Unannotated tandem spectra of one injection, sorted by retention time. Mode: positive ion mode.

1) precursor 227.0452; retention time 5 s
mz,Relative intensity
163.003,1000
144.992,387
84.960,288
111.092,111
116.997,105
181.013,103
98.987,102
113.964,77
186.019,70
90.977,65

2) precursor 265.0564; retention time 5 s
mz,Relative intensity
163.003,1000
144.992,734
177.967,277
84.960,249
205.025,147
98.987,144
210.004,137
116.997,132
181.012,56
101.986,54

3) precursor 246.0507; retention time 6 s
mz,Relative intensity
163.003,1000
144.992,513
84.960,197
181.013,114
205.024,106
98.987,101
186.018,79
177.967,78
116.997,77
135.008,65

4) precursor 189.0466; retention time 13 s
mz,Relative intensity
147.025,1000
119.030,208
165.036,199
148.026,194
149.022,191
129.014,142
137.041,82
170.041,81
101.020,61
161.052,44

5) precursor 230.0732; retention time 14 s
mz,Relative intensity
147.025,1000
189.047,505
161.052,285
165.036,191
129.014,158
148.026,153
179.062,119
119.030,102
190.048,93
170.041,91

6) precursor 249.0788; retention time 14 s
mz,Relative intensity
147.025,1000
189.047,722
161.052,303
165.036,183
129.014,173
148.026,149
190.048,130
179.062,128
170.041,74
119.030,65

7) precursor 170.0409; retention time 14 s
mz,Relative intensity
128.019,1000
147.025,472
110.009,332
130.017,241
119.030,224
129.022,156
100.024,140
82.014,116
101.020,112
148.026,101

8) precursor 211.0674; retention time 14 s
mz,Relative intensity
147.025,1000
129.014,198
165.036,160
148.026,152
119.030,90
170.041,89
101.020,38
130.015,29
137.041,27
166.036,27

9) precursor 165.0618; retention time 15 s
mz,Relative intensity
100.024,1000
147.025,756
118.035,342
102.022,258
101.025,191
82.014,166
119.030,147
123.040,137
148.026,125
120.032,109

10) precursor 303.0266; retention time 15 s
mz,Relative intensity
218.984,1000
261.005,862
233.010,585
219.985,321
262.006,280
234.011,179
190.989,167
200.973,141
242.995,121
284.021,95

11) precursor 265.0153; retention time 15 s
mz,Relative intensity
218.984,1000
163.003,438
144.992,264
219.985,262
205.024,163
241.999,143
112.896,139
98.996,123
200.972,112
152.022,101

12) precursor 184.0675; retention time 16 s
mz,Relative intensity
142.046,1000
160.057,501
61.040,406
143.047,263
119.030,254
144.043,242
166.085,179
114.893,154
137.040,127
165.102,108

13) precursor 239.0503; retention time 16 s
mz,Relative intensity
161.052,1000
197.029,715
179.018,667
179.062,438
162.053,161
136.996,153
143.041,143
155.007,136
198.029,122
180.019,118

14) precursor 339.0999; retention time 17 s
mz,Relative intensity
203.051,1000
261.056,496
279.067,428
161.041,427
61.040,217
204.053,178
143.030,145
170.036,130
159.051,130
161.052,112

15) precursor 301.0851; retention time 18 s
mz,Relative intensity
161.052,1000
179.062,530
259.063,303
162.053,163
143.041,150
261.058,149
203.074,148
200.052,119
241.053,117
184.068,100

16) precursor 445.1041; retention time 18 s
mz,Relative intensity
259.063,1000
227.026,725
245.036,707
161.052,651
241.053,344
339.065,325
179.062,285
287.058,257
260.064,220
277.033,154

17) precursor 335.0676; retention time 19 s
mz,Relative intensity
187.056,1000
275.036,929
231.046,610
159.062,537
293.046,499
203.051,461
161.041,380
189.036,377
114.066,374
177.072,248

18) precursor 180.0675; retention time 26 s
mz,Relative intensity
61.040,1000
105.034,225
110.027,81
92.016,65
162.058,27
121.072,23
71.049,20
106.037,18
81.070,17
100.076,16

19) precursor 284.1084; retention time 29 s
mz,Relative intensity
151.062,1000
284.110,633
153.041,292
180.101,209
152.065,75
225.123,63
194.079,62
137.046,50
128.071,47
185.042,27

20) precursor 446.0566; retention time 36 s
mz,Relative intensity
194.067,1000
326.109,496
216.049,107
327.111,82
348.093,77
220.118,48
74.010,42

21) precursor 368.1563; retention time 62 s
mz,Relative intensity
304.157,1000
368.156,451
85.029,371
305.160,175
195.063,76
245.085,69
203.115,55
143.053,53
115.058,49
130.086,48

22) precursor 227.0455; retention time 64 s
mz,Relative intensity
163.003,1000
144.992,465
84.960,419
186.019,176
98.987,172
116.997,122
135.008,105
181.013,104
101.986,84
151.039,33

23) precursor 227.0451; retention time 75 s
mz,Relative intensity
163.003,1000
144.992,376
84.960,352
186.019,165
98.987,139
116.997,124
181.013,79
101.986,73
102.970,68
135.007,65

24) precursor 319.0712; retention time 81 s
mz,Relative intensity
254.034,1000
236.023,693
210.044,446
278.045,346
192.033,205
296.055,135
61.040,120
259.039,89
255.038,81
251.995,79

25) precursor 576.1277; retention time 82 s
mz,Relative intensity
397.070,1000
254.033,876
210.044,705
236.023,635
192.033,337
415.081,330
327.101,322
398.074,232
228.055,121
105.034,114

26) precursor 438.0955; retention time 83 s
mz,Relative intensity
254.033,1000
210.043,915
236.023,730
397.071,578
192.033,438
327.101,324
415.082,291
257.981,191
228.055,180
255.037,118

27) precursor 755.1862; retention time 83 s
mz,Relative intensity
397.071,1000
254.033,577
236.023,490
210.044,399
415.081,358
327.100,215
192.033,201
438.098,142
398.073,139
416.087,76

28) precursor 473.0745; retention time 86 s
mz,Relative intensity
325.063,1000
208.005,443
118.065,315
225.032,205
326.065,186
250.028,165
343.074,102
105.033,71
209.008,54
376.191,50

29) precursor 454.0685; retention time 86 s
mz,Relative intensity
325.063,1000
118.065,537
326.065,230
343.074,206
208.006,195
105.033,103
268.042,93
413.042,48
130.065,26
119.068,25

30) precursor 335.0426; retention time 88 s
mz,Relative intensity
208.005,1000
225.032,977
250.027,660
249.031,233
226.016,210
251.010,111
150.984,96
105.033,87
233.002,86
61.040,85

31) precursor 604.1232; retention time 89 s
mz,Relative intensity
224.030,1000
425.066,408
282.029,331
264.017,260
236.024,95
108.947,60
54.052,49

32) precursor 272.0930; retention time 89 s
mz,Relative intensity
230.042,1000
272.092,679
231.046,229
186.020,130
61.040,38
105.034,33
114.066,29
231.025,28
226.282,27
152.032,25

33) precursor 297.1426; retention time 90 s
mz,Relative intensity
297.144,1000
103.039,167
130.086,95
84.081,81
256.027,71
126.055,70
61.040,52
226.128,48
112.122,47
266.039,43

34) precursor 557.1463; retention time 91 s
mz,Relative intensity
378.086,1000
217.039,500
254.034,420
236.023,361
397.074,286
379.090,142
235.049,142
396.098,132
199.028,92
210.044,80

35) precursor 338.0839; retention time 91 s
mz,Relative intensity
162.055,1000
254.034,138
278.044,103
236.023,98
163.058,81
85.028,59
296.054,34
210.044,32
61.040,30
224.024,29

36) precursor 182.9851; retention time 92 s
mz,Relative intensity
61.040,1000
113.964,208
105.033,126
181.051,81
166.086,47
122.060,40
159.969,37
72.081,36
107.040,36
97.991,36

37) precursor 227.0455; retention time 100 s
mz,Relative intensity
163.003,1000
144.992,391
84.960,360
210.113,250
186.018,161
98.987,151
116.997,112
135.007,90
101.986,81
181.013,78

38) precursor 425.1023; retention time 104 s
mz,Relative intensity
206.049,1000
425.101,954
268.049,870
250.039,817
224.060,271
162.055,187
381.110,100
172.097,100
273.054,90
61.040,86

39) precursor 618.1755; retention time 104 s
mz,Relative intensity
425.102,1000
268.049,355
250.038,355
206.049,345
426.104,212
355.134,127
281.099,87
184.037,86
337.121,80
224.059,75

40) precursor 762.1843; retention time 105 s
mz,Relative intensity
393.075,1000
236.023,396
268.050,375
349.084,318
250.039,284
334.022,266
411.087,248
306.027,206
394.078,194
569.109,172

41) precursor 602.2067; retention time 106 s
mz,Relative intensity
216.063,1000
184.037,391
360.068,154
217.067,110
162.055,69
339.155,52
338.086,30
498.254,15
587.266,13
147.153,13

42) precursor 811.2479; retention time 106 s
mz,Relative intensity
425.102,1000
268.048,347
250.038,242
206.049,199
426.104,183
337.122,61
756.850,58
529.364,56
436.238,54
467.154,52

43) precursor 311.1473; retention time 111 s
mz,Relative intensity
311.145,1000
61.040,163
269.172,154
190.096,46
88.039,27
186.840,23

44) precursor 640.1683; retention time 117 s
mz,Relative intensity
186.052,1000
362.085,177
187.056,108
301.074,89
227.079,64
301.211,62
199.021,47
204.063,21
363.089,15
592.193,13

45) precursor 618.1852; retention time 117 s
mz,Relative intensity
279.090,1000
204.043,433
164.070,165
280.094,146
124.086,140
156.011,103
340.103,76
341.155,25
279.711,25
164.059,21

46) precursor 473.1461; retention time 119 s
mz,Relative intensity
301.072,1000
302.075,150
195.063,117
146.068,17
61.040,16
226.026,13
324.030,11
373.047,11
144.044,11

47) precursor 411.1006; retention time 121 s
mz,Relative intensity
226.053,1000
61.040,270
351.068,188
227.057,118
162.091,89
352.070,44
244.063,18

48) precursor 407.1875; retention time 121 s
mz,Relative intensity
407.189,1000
61.040,121
349.182,87
177.164,87
121.101,75
308.710,66
95.972,59
138.937,55
226.117,52

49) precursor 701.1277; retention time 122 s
mz,Relative intensity
226.053,1000
351.068,191
227.057,112
162.091,96
352.070,36
373.047,26
244.063,22

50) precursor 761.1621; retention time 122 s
mz,Relative intensity
226.053,1000
351.068,506
61.040,122
227.056,81
162.091,73
352.072,68
395.032,60
244.064,22

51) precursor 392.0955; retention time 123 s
mz,Relative intensity
226.053,1000
162.091,149
227.056,121
351.068,81
105.033,22
121.028,21
163.095,21
244.063,20
352.071,14

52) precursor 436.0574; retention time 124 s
mz,Relative intensity
395.032,1000
396.034,141
181.122,132
225.149,99
207.138,72
199.133,70
121.101,40
436.059,36
214.145,24
61.040,23

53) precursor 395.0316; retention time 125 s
mz,Relative intensity
226.053,1000
228.048,983
162.092,377
227.057,354
126.022,87
229.054,82
121.029,64
163.095,62
61.040,61
164.038,51

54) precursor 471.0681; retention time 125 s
mz,Relative intensity
61.040,1000
213.123,488
226.054,400
351.068,291
121.072,177
70.066,168
425.035,101
239.090,72
278.178,63
214.129,51

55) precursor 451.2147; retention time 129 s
mz,Relative intensity
451.215,1000
393.211,212
85.028,42
306.293,32
91.926,31
204.122,30
336.793,30
378.755,28
378.702,27
325.262,27

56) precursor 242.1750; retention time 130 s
mz,Relative intensity
160.964,1000
178.975,851
201.991,681
196.170,644
61.040,559
242.174,534
132.969,473
116.975,292
150.980,138
173.996,111

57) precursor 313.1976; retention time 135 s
mz,Relative intensity
313.198,1000
122.027,137
148.039,99
164.037,91
124.023,80
149.043,68
166.033,66
165.041,59
123.030,26
146.027,11

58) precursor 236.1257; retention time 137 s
mz,Relative intensity
148.039,1000
133.076,338
160.028,238
184.017,217
142.017,148
219.995,133
236.126,123
195.087,105
191.070,91
61.040,53

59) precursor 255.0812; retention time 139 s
mz,Relative intensity
120.044,1000
191.071,194
237.076,116
61.040,90
121.048,79
163.075,71
143.997,71
209.081,69
135.081,66
90.037,66

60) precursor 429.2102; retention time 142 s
mz,Relative intensity
253.177,1000
429.207,524
74.090,71
205.253,70
319.720,69
254.180,69
69.928,52
57.913,50

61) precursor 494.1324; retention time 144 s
mz,Relative intensity
256.064,1000
318.100,584
184.990,470
300.089,294
214.017,211
453.071,139
270.079,125
257.067,108
149.034,94
319.105,41

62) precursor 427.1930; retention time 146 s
mz,Relative intensity
251.162,1000
427.193,383
250.150,248
252.165,206
249.146,80
282.077,53
61.040,45
50.926,30

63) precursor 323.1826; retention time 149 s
mz,Relative intensity
323.182,1000
255.053,56
259.027,56
283.088,46
282.038,45
241.015,43
211.065,43
238.802,39
61.040,36
130.050,35

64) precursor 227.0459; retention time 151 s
mz,Relative intensity
163.003,1000
186.019,564
144.992,519
84.960,483
163.941,158
116.997,157
98.986,142
186.956,111
181.013,92
125.986,86

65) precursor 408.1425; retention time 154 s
mz,Relative intensity
408.143,1000
233.115,116
362.064,108
265.155,101
126.022,75
130.050,64
123.116,64
320.090,60
61.981,49
60.907,47

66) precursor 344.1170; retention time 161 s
mz,Relative intensity
303.063,1000
261.042,935
344.117,604
284.057,343
260.057,190
61.040,179
262.044,164
184.005,96
282.112,95
304.068,81

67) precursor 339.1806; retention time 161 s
mz,Relative intensity
339.178,1000
162.022,167
126.022,81
61.040,57
244.101,54
261.187,41
212.180,40
164.029,37
77.084,35

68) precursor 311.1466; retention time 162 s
mz,Relative intensity
311.146,1000
61.040,146
127.143,36
142.822,36

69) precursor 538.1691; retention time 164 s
mz,Relative intensity
302.105,1000
256.063,580
284.094,494
184.990,168
303.108,158
242.048,105
285.098,75
257.067,68
214.017,67
88.076,57

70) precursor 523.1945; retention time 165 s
mz,Relative intensity
302.105,1000
284.094,447
256.063,242
303.108,130
492.404,118
242.048,58
184.990,46
285.096,35
265.829,31
248.734,30

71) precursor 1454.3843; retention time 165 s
mz,Relative intensity
324.087,1000
500.119,656
302.104,262
325.090,123
501.124,108
284.095,73
256.064,72
303.108,64
330.084,35
365.116,31

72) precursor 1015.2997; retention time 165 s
mz,Relative intensity
302.105,1000
284.094,315
256.063,252
303.109,104
184.990,57
242.048,56
285.098,29
88.076,22
214.017,11
447.346,10

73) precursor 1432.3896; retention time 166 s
mz,Relative intensity
302.105,1000
284.094,412
256.064,286
242.047,102
184.990,58
303.109,49
1173.563,37
1352.134,34
1207.374,33
324.087,33

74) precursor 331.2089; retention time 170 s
mz,Relative intensity
331.209,1000
248.003,27
247.002,14
83.060,13
289.101,12
248.999,12
81.070,9
124.087,7

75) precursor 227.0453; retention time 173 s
mz,Relative intensity
163.003,1000
186.019,734
84.960,556
144.992,539
98.987,261
116.997,136
186.956,128
181.013,125
102.970,117
101.987,114

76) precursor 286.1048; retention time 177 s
mz,Relative intensity
184.990,1000
202.017,964
170.060,835
244.064,463
149.035,430
286.104,249
139.039,220
203.020,142
185.993,62
171.063,61

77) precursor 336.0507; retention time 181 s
mz,Relative intensity
295.152,1000
296.090,482
122.027,448
336.053,447
83.061,443
296.148,336
237.148,323
319.152,306
191.215,285
64.939,264

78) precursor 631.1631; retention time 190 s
mz,Relative intensity
256.064,1000
257.067,119
184.990,112
316.084,62
214.016,50
149.035,27
139.039,14
317.088,14

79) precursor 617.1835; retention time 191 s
mz,Relative intensity
256.064,1000
284.095,823
184.990,293
285.098,227
302.105,189
149.035,120
242.049,101
257.067,73
578.022,59
139.039,54

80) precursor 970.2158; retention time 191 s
mz,Relative intensity
338.067,1000
339.070,331
340.065,159
379.091,38
559.328,13
598.692,13
90.119,11

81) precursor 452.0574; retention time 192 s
mz,Relative intensity
297.982,1000
411.031,865
388.015,533
406.026,527
234.021,471
334.004,383
357.021,252
412.035,233
339.010,206
452.056,172

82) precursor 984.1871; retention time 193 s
mz,Relative intensity
390.053,1000
372.043,359
413.069,317
395.059,303
669.110,236
391.056,132
336.042,116
436.085,110
670.114,93
318.033,84

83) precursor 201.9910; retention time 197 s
mz,Relative intensity
61.040,1000
83.061,266
162.055,119
83.022,104
76.040,34
57.070,33
159.093,27
58.950,24
117.014,23

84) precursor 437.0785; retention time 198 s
mz,Relative intensity
270.096,1000
268.100,863
105.034,498
269.103,410
204.138,274
271.100,192
395.113,116
106.037,97
205.142,86
268.071,36

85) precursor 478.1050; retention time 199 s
mz,Relative intensity
437.079,1000
438.083,227
478.106,138
455.091,29

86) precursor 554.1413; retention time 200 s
mz,Relative intensity
467.083,1000
490.099,618
513.115,310
468.085,207
472.089,199
449.071,175
491.101,124
485.094,101
514.119,77
431.058,70

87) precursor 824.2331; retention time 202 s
mz,Relative intensity
415.097,1000
416.100,202
456.124,143
772.426,18
322.114,18
231.972,17

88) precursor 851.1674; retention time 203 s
mz,Relative intensity
437.079,1000
415.097,123
478.107,105
438.080,70
91.927,40
503.747,34
216.243,33
421.054,32
54.988,26

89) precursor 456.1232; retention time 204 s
mz,Relative intensity
415.097,1000
416.100,240
456.123,134
395.113,49
226.054,33
72.081,33
228.049,29
356.942,25
381.030,25
353.073,24

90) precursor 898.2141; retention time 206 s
mz,Relative intensity
437.079,1000
438.082,184
478.104,109
91.928,27
339.016,26
279.346,25
55.038,25
123.917,25
746.951,24
358.801,23

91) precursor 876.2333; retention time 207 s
mz,Relative intensity
415.097,1000
484.124,377
456.125,121
416.102,80
738.354,77
314.879,68
128.092,63
222.958,62
214.196,59

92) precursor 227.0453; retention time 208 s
mz,Relative intensity
163.003,1000
186.019,906
84.960,630
144.992,556
186.956,271
98.987,238
163.940,173
128.951,126
101.986,117
181.013,112

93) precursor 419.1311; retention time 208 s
mz,Relative intensity
268.100,1000
269.103,177
105.034,154
355.132,145
204.138,83
106.032,50
356.136,42
309.126,39
164.074,15
286.112,12

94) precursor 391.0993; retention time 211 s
mz,Relative intensity
133.065,1000
224.038,359
202.123,319
391.100,278
149.023,189
134.068,74
61.040,56
228.032,53
203.125,50
114.091,44

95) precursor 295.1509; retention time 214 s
mz,Relative intensity
295.151,1000
83.022,241
83.060,145
138.025,36
216.995,34
64.900,27
60.907,27

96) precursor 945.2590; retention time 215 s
mz,Relative intensity
308.092,1000
484.124,748
349.119,272
199.021,197
309.095,176
485.124,175
466.114,156
525.157,60
91.928,28
741.500,26

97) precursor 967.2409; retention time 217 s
mz,Relative intensity
330.074,1000
221.003,141
371.101,140
506.105,101
331.077,100
91.925,39
104.992,30
414.868,23
469.880,22
201.883,21

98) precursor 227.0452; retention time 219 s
mz,Relative intensity
186.019,1000
163.003,915
144.992,563
84.960,506
98.987,260
186.956,194
116.997,170
125.986,128
163.940,112
101.986,92

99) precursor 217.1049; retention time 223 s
mz,Relative intensity
217.105,1000
135.003,159
84.960,54
158.154,46
158.003,46
98.987,42
167.024,31
177.008,30
157.912,29
54.927,26

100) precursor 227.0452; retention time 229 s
mz,Relative intensity
186.019,1000
163.003,917
144.992,468
84.960,466
186.956,170
98.986,152
125.986,133
116.997,123
140.014,91
163.941,89

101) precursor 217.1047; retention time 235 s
mz,Relative intensity
217.105,1000
158.154,223
135.003,188
158.003,55
177.008,35
61.040,31
98.986,30
213.101,29

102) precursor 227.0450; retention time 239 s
mz,Relative intensity
186.019,1000
163.003,738
144.992,470
84.960,459
98.987,194
186.956,136
116.997,135
125.986,114
227.045,95
163.940,93

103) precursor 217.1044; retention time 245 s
mz,Relative intensity
217.105,1000
158.154,201
135.003,173
158.003,66
177.008,60
178.034,51
84.960,51
176.015,47
192.927,36
171.149,36

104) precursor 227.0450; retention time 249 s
mz,Relative intensity
186.019,1000
163.003,741
144.992,480
84.960,453
98.987,202
186.956,152
125.986,129
116.997,128
163.940,96
227.045,94

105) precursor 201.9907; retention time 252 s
mz,Relative intensity
61.040,1000
83.060,209
162.055,108
83.022,36
114.055,25
73.987,21
57.070,20
66.096,20

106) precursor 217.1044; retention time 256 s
mz,Relative intensity
217.105,1000
135.003,155
158.154,65
84.960,39
167.024,30

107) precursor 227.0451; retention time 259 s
mz,Relative intensity
186.019,1000
163.003,677
84.960,437
144.992,420
98.987,176
125.986,131
116.997,118
184.986,103
227.045,103
101.986,79

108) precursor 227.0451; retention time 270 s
mz,Relative intensity
186.018,1000
163.003,492
144.992,363
84.960,360
98.986,134
125.986,125
186.956,109
184.985,103
227.045,86
140.013,81

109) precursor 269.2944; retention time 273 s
mz,Relative intensity
269.295,1000
186.019,133
90.977,129
228.233,118
163.003,46
144.992,34
213.233,25
84.960,25
229.233,24
230.286,22

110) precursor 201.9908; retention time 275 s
mz,Relative intensity
61.040,1000
83.061,249
162.055,148
83.022,83
76.039,32
125.964,23
178.991,22
121.072,21
60.045,20
72.965,18

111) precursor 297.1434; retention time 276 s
mz,Relative intensity
297.143,1000
84.081,105
130.086,81
126.055,80
124.892,56
83.060,47

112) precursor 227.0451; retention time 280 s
mz,Relative intensity
186.018,1000
163.003,611
84.960,480
144.992,406
227.045,154
98.987,152
125.986,149
186.981,149
184.986,149
186.957,132

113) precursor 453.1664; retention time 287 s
mz,Relative intensity
453.168,1000
371.164,353
412.191,84
174.916,69
85.885,63
83.879,59

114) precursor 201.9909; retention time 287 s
mz,Relative intensity
61.040,1000
83.060,295
162.055,102
76.040,40
83.022,38
160.984,30
134.986,26
116.976,25
178.990,23
59.020,20

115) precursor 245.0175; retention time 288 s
mz,Relative intensity
186.018,1000
203.991,696
163.003,558
144.992,381
180.975,263
84.960,244
136.985,242
160.002,221
205.024,152
227.045,112

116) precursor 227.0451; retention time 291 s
mz,Relative intensity
186.019,1000
184.986,710
163.003,550
144.992,402
140.996,392
186.981,386
84.960,362
142.991,324
161.969,286
139.988,267

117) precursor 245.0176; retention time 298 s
mz,Relative intensity
203.991,1000
180.975,414
160.002,354
186.019,306
136.985,295
245.018,240
163.003,172
132.990,146
199.012,126
144.992,114

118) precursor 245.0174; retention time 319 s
mz,Relative intensity
203.991,1000
162.907,653
160.002,342
136.985,253
180.975,223
245.018,207
157.986,163
199.012,143
204.990,67
114.980,64

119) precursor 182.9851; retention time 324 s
mz,Relative intensity
61.040,1000
141.983,966
121.015,324
118.967,247
139.988,114
101.071,79
122.994,59

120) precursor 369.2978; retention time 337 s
mz,Relative intensity
369.298,1000
311.293,227
163.923,44
74.018,42
79.950,36

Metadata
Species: Rattus norvegicus
Instrument: Q Exactive
Preparation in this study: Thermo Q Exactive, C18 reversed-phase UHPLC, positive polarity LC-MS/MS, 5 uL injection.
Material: urine
Method: C18 RP-UHPLC, Q Exactive, positive mode
